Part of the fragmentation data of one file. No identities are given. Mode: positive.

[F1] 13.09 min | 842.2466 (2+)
223.0623 <325>
285.0090 <336>
299.0609 <455>
300.0588 <183>
355.0678 <1000>
356.0681 <237>
357.0648 <311>
359.0256 <349>
371.0995 <369>
372.0995 <168>
430.0872 <288>
592.3575 <175>
717.0984 <200>
1669.3495 <229>

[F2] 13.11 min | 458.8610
139.8554 <38>
141.1736 <35>
164.9295 <271>
244.8951 <81>
262.8775 <50>
262.9058 <1000>
267.7247 <35>
317.3707 <33>

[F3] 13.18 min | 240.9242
77.6879 <35>
95.1185 <37>
105.4637 <36>
124.9376 <42>
142.9476 <1000>

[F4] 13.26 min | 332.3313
52.0381 <26>
91.1139 <26>
149.0594 <262>
197.1573 <34>
203.1270 <48>
259.1901 <59>
325.3805 <41>
332.3300 <1000>

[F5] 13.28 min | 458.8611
164.9296 <286>
204.0808 <36>
244.8961 <118>
262.9058 <1000>
276.0956 <34>

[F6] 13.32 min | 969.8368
83.9668 <56>
114.9478 <66>
184.0726 <1000>
263.0373 <62>
379.2190 <59>
380.4695 <58>
384.3710 <77>
603.6028 <69>
950.6068 <79>

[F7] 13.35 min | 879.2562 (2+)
223.0626 <153>
285.0089 <266>
299.0608 <480>
300.0603 <138>
355.0682 <1000>
356.0682 <201>
357.0631 <158>
359.0285 <324>
360.0238 <146>
371.1017 <346>
429.0886 <284>
547.3760 <143>
832.7055 <166>
1497.0157 <170>

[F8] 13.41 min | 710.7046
63.9674 <691>
87.0631 <715>
94.0763 <697>
101.9344 <690>
127.1404 <725>
443.0847 <827>
590.4563 <856>
681.0198 <1000>

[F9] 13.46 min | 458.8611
64.9075 <31>
164.9295 <318>
244.8957 <116>
262.9057 <1000>
262.9317 <58>

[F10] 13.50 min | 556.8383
56.0016 <35>
92.9918 <33>
164.9295 <102>
235.1058 <46>
262.9057 <1000>
262.9321 <79>
462.2352 <43>
518.7278 <41>

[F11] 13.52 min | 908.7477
131.8372 <616>
247.1317 <610>
375.1349 <714>
899.1420 <1000>

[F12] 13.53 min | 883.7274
95.0852 <302>
112.8759 <184>
150.1361 <203>
197.0797 <1000>
198.0838 <604>
199.0856 <274>
213.9421 <189>
243.1395 <293>
259.1130 <183>
511.1100 <291>
533.9122 <245>
854.6517 <277>

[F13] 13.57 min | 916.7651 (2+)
184.0723 <214>
197.6572 <215>
223.0636 <277>
227.4931 <251>
285.0125 <266>
299.0623 <408>
355.0696 <1000>
357.0658 <303>
359.0257 <342>
371.1011 <474>
429.0863 <382>
618.9859 <406>
734.4852 <382>
1532.6261 <380>

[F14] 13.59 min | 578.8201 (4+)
164.9288 <91>
209.0443 <63>
247.8944 <80>
284.8877 <228>
314.1107 <82>
382.8639 <1000>
416.2988 <73>
448.9299 <68>
454.4165 <76>
596.1754 <80>
1404.7261 <102>
2072.4231 <117>

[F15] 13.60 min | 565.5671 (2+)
88.2737 <56>
173.2646 <57>
268.3001 <108>
312.2874 <83>
338.3028 <73>
362.0959 <56>
403.2580 <56>
428.9298 <65>
433.4438 <70>
557.0551 <68>
565.5641 <1000>
729.1677 <62>
933.0624 <63>
1010.3756 <79>

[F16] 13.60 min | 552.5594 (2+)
141.6138 <99>
182.7160 <103>
208.0767 <97>
237.1977 <105>
243.0068 <93>
264.5749 <99>
268.2999 <119>
301.9603 <94>
312.2866 <226>
368.1950 <106>
552.5576 <1000>
676.2289 <134>
789.2051 <128>
1025.0371 <133>

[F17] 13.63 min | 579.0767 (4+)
177.8721 <52>
188.5853 <47>
268.3003 <83>
284.8885 <147>
294.2152 <56>
338.3060 <116>
382.8642 <419>
526.0348 <68>
545.4197 <82>
579.0731 <1000>
589.1656 <79>
1015.4739 <85>
1045.7380 <91>

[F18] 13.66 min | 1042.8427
172.9114 <68>
179.7953 <64>
184.0724 <1000>
294.0339 <71>
443.3184 <71>
503.7251 <78>
637.1187 <75>
886.8224 <86>
1042.8276 <128>

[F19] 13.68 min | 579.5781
88.9134 <111>
239.1305 <109>
268.3000 <156>
338.3048 <188>
339.3084 <208>
438.4012 <99>
570.5724 <176>
579.5790 <1000>

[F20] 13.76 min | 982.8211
68.0680 <90>
68.8879 <81>
105.9302 <93>
184.0726 <1000>
340.1918 <92>

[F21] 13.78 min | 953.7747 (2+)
299.0617 <293>
335.4961 <190>
355.0676 <1000>
356.0685 <467>
359.0264 <293>
371.1014 <241>
429.0864 <196>
430.0912 <230>
478.9540 <186>
630.9540 <239>
970.6210 <213>
985.3518 <226>
1205.6133 <209>
1375.1638 <213>

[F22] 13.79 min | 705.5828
169.0289 <82>
222.2111 <96>
301.0965 <88>
347.3042 <101>
399.1308 <131>
541.3718 <90>
705.5812 <1000>

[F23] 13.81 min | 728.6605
96.8698 <908>
384.1403 <1000>
487.3336 <951>
500.3820 <970>

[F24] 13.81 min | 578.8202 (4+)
174.7210 <47>
218.7991 <57>
284.8871 <232>
316.0977 <57>
364.8541 <100>
382.8641 <1000>
620.0894 <96>
1346.4287 <100>
1437.4504 <107>
1944.5751 <91>

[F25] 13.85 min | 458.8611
126.9738 <34>
143.0212 <32>
149.8675 <36>
164.9296 <282>
215.0714 <31>
244.8952 <125>
260.0608 <33>
262.9061 <1000>

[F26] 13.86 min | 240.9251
50.3473 <30>
83.2050 <41>
86.3043 <42>
111.2041 <45>
124.9371 <41>
142.9476 <1000>
158.1175 <40>
194.5229 <40>

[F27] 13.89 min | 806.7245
91.2923 <1000>
103.4942 <873>
174.3322 <832>
184.5732 <839>
306.4479 <1000>
704.2544 <970>

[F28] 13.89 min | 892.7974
111.0456 <210>
141.0044 <248>
149.9778 <228>
195.8838 <240>
330.9195 <302>
339.1766 <282>
443.9460 <256>
577.5128 <1000>
694.3227 <347>
694.4489 <273>
844.0882 <311>

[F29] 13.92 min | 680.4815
62.9823 <119>
144.1748 <139>
189.8823 <140>
218.8175 <147>
403.7021 <137>
495.2614 <246>
533.7950 <163>
551.3272 <760>
607.3851 <1000>
616.3441 <149>
663.4515 <877>

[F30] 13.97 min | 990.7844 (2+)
156.3619 <150>
299.0604 <411>
300.0618 <216>
355.0678 <1000>
356.0712 <447>
359.0267 <589>
371.0983 <251>
429.0867 <296>
553.3596 <247>
556.3959 <232>
692.7920 <263>

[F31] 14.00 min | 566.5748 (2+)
152.4070 <63>
177.3262 <61>
195.9924 <65>
259.1701 <73>
268.2992 <151>
299.7461 <94>
307.2283 <64>
312.2883 <118>
331.9828 <67>
340.3189 <147>
557.5682 <104>
566.5731 <1000>
650.3128 <75>
707.7533 <79>

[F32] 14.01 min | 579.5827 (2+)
85.1187 <29>
151.7258 <29>
268.2995 <104>
285.5125 <28>
338.3045 <74>
340.3220 <76>
415.8713 <32>
429.9405 <34>
541.0756 <30>
543.9802 <34>
554.9330 <28>
570.5749 <91>
571.0762 <46>
579.5800 <1000>

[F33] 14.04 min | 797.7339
183.1843 <944>
367.2409 <904>
484.1656 <854>
607.5477 <1000>

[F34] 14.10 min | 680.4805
70.0950 <137>
495.2638 <303>
551.3237 <779>
607.3865 <1000>
636.5473 <215>
640.4350 <199>
663.4555 <916>
666.2571 <225>

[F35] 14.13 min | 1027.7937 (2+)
225.0424 <168>
253.8698 <175>
285.0084 <208>
299.0632 <474>
355.0685 <1000>
356.0698 <451>
357.0686 <292>
359.0266 <548>
360.0263 <197>
371.1036 <257>
429.0882 <276>
459.6930 <204>
744.5439 <227>
840.7711 <244>

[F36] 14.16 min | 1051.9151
184.0728 <1000>
223.1569 <118>
342.1383 <139>
471.2231 <143>
574.0464 <129>
907.4709 <146>
941.2484 <150>
1025.5072 <162>

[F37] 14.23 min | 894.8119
125.0062 <118>
257.1404 <146>
297.7894 <138>
339.2888 <161>
404.8485 <168>
577.5156 <1000>
603.5408 <192>

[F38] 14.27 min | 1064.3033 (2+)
183.1267 <257>
200.1635 <264>
299.0596 <615>
327.6749 <336>
355.0703 <1000>
356.0706 <428>
359.0299 <652>
426.9551 <336>
501.5966 <330>
653.8056 <370>
901.0980 <448>
1342.0181 <491>
1459.2242 <445>

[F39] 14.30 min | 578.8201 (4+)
183.6248 <44>
202.1380 <45>
284.8881 <249>
322.2943 <58>
382.8643 <1000>
1472.3738 <79>

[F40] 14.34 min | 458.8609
142.9469 <38>
164.9295 <278>
244.8955 <89>
262.9058 <1000>

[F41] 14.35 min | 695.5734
104.9408 <212>
166.8967 <219>
174.8070 <198>
327.2284 <474>
386.0770 <225>
695.5660 <1000>

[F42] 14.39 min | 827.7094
64.9208 <46>
128.0948 <66>
357.9579 <74>
437.2980 <72>
751.1026 <66>
827.7057 <1000>

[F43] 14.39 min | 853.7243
61.0280 <54>
102.9175 <66>
417.3218 <83>
571.4628 <97>
622.4686 <93>
853.7219 <1000>

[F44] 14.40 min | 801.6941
55.9919 <101>
59.0261 <91>
95.1207 <92>
106.0344 <105>
140.8307 <112>
456.3327 <126>
644.9548 <135>
801.6932 <1000>

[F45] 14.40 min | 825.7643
77.0463 <144>
229.8249 <226>
524.4727 <579>
525.4734 <699>
526.4772 <721>
550.4870 <471>
551.4907 <1000>
552.4944 <600>
571.4432 <214>
578.5211 <254>
579.5227 <612>
580.5224 <506>

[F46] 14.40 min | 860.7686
66.9066 <748>
70.0684 <789>
261.8929 <894>
664.5698 <1000>

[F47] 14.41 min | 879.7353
125.0287 <118>
540.1309 <150>
597.4855 <165>
690.4896 <156>
879.7371 <1000>

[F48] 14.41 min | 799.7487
208.7934 <332>
280.2314 <332>
313.0188 <351>
358.0638 <340>
524.4702 <623>
525.4733 <1000>
526.4774 <744>
553.5086 <944>
554.5083 <692>
612.1770 <400>

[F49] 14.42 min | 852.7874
65.9523 <363>
121.8613 <418>
212.8953 <379>
304.9796 <463>
374.8997 <404>
480.8799 <448>
491.6562 <427>
551.4937 <1000>
552.4907 <590>
579.5121 <538>
657.1567 <524>
762.1942 <518>

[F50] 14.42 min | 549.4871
57.9857 <630>
67.4216 <614>
91.2917 <1000>
92.5281 <578>
102.5412 <573>
110.4396 <676>
111.7906 <604>
115.6395 <673>
145.8024 <636>
181.1534 <777>
237.6558 <769>
453.1647 <753>

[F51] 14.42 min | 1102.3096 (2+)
163.1708 <272>
172.3125 <316>
227.4656 <335>
242.1209 <338>
261.2554 <352>
285.0089 <365>
299.0594 <468>
355.0693 <1000>
1034.1255 <545>
1079.6975 <497>
1093.2751 <604>
1282.4783 <597>
1692.7184 <675>

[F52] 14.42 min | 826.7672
59.9766 <408>
344.7182 <486>
524.4724 <673>
525.4722 <668>
526.4767 <814>
527.4857 <853>
552.4951 <1000>
581.5167 <556>

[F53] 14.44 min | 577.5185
206.9910 <891>
231.9075 <895>
245.8611 <848>
341.0315 <861>
369.7574 <1000>

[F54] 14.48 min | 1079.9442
76.0478 <90>
86.0964 <108>
130.8230 <86>
184.0727 <1000>
264.7816 <96>
567.7979 <118>
582.2615 <97>
684.2050 <104>
901.2563 <129>
960.1922 <118>
1071.6951 <119>

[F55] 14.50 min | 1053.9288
118.9383 <71>
164.0699 <66>
184.0727 <1000>
391.8313 <79>
396.2763 <73>
686.4872 <94>
1048.5297 <82>

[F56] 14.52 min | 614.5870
101.6537 <90>
103.7392 <92>
130.1296 <97>
190.5058 <104>
194.5191 <111>
229.3019 <119>
369.3489 <1000>

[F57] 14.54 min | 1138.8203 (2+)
157.0671 <271>
194.0735 <314>
299.0613 <869>
300.0645 <431>
355.0694 <1000>
359.0285 <808>
430.0868 <620>
457.3211 <502>
504.1105 <469>
511.1945 <431>
750.0704 <488>
1115.6179 <614>
1459.2786 <546>

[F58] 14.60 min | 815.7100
61.8879 <213>
94.8869 <260>
141.9948 <251>
353.0465 <289>
506.0040 <300>
590.3558 <310>
765.9207 <295>
803.9503 <337>
815.6987 <1000>

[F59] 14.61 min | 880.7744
256.2563 <163>
328.0182 <196>
470.2166 <177>
560.0989 <171>
563.8363 <182>
623.4993 <1000>
865.2805 <179>

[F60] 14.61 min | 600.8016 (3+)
127.5863 <52>
137.0184 <58>
186.3910 <80>
187.5134 <79>
190.3985 <86>
293.1084 <86>
404.8476 <1000>
412.7919 <113>
497.6839 <109>
502.8207 <141>
555.3017 <125>
760.2820 <112>
1150.7484 <141>
1217.0153 <118>

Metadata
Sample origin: Homo sapiens
Mass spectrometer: Thermo Q Exactive Orbitrap
Strain: CWR22res
Genotype: empty vector control
Material: prostate cancer cells
Extract: butanol-methanol 1:1
Sample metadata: condition: CWR22res_EV; chromatography: Reversed phase; Acquity CSH C18 (100 x 2.1mm, 1.7um)
Title: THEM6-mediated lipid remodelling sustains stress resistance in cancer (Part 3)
